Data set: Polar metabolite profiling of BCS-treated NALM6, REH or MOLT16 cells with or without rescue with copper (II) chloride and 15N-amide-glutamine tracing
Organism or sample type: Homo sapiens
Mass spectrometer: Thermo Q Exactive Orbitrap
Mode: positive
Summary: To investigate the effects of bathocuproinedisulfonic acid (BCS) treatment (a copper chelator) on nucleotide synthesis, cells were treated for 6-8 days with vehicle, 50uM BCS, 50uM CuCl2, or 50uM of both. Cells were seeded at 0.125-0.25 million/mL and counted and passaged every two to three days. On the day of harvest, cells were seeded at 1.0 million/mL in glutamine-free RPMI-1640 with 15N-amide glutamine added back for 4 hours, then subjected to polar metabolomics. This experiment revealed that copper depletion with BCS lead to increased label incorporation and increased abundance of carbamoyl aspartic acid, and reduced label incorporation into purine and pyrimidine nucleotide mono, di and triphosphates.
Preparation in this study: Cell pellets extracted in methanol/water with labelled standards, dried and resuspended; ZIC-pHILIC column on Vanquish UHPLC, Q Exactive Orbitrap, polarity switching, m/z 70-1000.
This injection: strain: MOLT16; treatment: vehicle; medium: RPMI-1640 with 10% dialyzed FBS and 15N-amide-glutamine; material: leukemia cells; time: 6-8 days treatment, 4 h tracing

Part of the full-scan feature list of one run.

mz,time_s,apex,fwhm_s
197.104,188,4.3e5,6
114.066,188,4.3e5,6
89.071,188,4.3e5,6
209.103,188,4.1e5,7
153.077,188,4.1e5,10
183.088,188,4.0e5,7
158.093,188,4.0e5,6
182.093,188,3.9e5,7
195.088,188,3.7e5,7
144.077,188,3.7e5,6
206.104,188,3.6e5,7
84.056,188,3.6e5,9
143.082,188,3.5e5,9
142.061,188,3.5e5,6
184.108,188,3.5e5,13
207.124,188,3.4e5,9
99.092,188,3.3e5,7
114.055,188,3.2e5,32
86.060,188,3.2e5,9
164.093,188,3.2e5,13
87.055,188,3.2e5,10
129.066,188,3.2e5,4
168.077,188,2.8e5,10
183.124,188,2.8e5,10
180.113,188,2.8e5,10
246.169,188,2.7e5,22
75.055,188,2.6e5,9
236.114,188,2.5e5,13
196.120,188,2.4e5,13
222.135,188,2.4e5,10
196.108,188,2.3e5,19
189.114,188,2.3e5,15
109.076,188,2.2e5,9
172.072,188,2.2e5,24
305.302,188,2.0e5,43
117.102,188,1.9e5,101
150.066,188,1.9e5,22
233.114,188,1.8e5,13
127.050,188,1.6e5,22
128.071,188,1.6e5,105
234.098,188,1.5e5,13
211.072,188,1.4e5,25
164.067,188,1.3e5,65
257.113,188,1.3e5,18
219.099,188,1.2e5,13
167.129,189,1.6e5,28
148.097,189,1.4e5,10
160.061,189,1.2e5,10
199.145,189,1.1e5,28
172.061,191,1.5e5,15
340.112,192,4.3e5,32
716.555,192,1.2e5,19
164.144,192,1.1e5,38
239.102,192,8.7e4,9
216.087,194,1.5e5,29
167.101,194,1.3e5,43
178.159,194,1.2e5,60
142.123,194,1.0e5,6
825.653,194,9.5e4,12
498.880,195,3.4e5,32
303.070,195,1.8e5,26
281.139,195,1.2e5,13
327.117,196,2.6e5,28
297.107,196,1.7e5,62
311.086,198,2.6e5,25
501.136,198,1.7e5,16
217.071,198,1.3e5,15
329.097,199,2.7e5,16
433.330,199,1.9e5,101
135.067,199,1.2e5,9
247.088,199,1.2e5,41
297.134,199,1.0e5,19
147.077,199,1.0e5,9
123.041,201,1.4e5,56
158.118,201,1.2e5,21
241.082,201,1.1e5,16
482.905,202,8.6e5,38
207.074,202,3.0e5,18
218.066,202,2.0e5,26
266.113,202,1.6e5,31
280.099,202,1.2e5,26
242.175,202,1.0e5,15
239.079,202,9.4e4,6
243.112,204,2.5e5,18
732.586,204,1.5e5,16
326.105,204,1.4e5,19
116.071,204,1.3e5,36
288.070,205,6.9e5,19
900.856,205,2.2e5,16
316.065,205,1.8e5,38
302.105,205,1.1e5,19
306.081,207,7.3e5,18
910.847,207,5.5e5,20
373.123,207,3.9e5,31
548.011,207,2.1e5,23
502.244,207,1.3e5,35
136.063,207,1.3e5,17
312.114,207,1.3e5,25
267.097,207,1.2e5,28
271.044,207,1.1e5,16
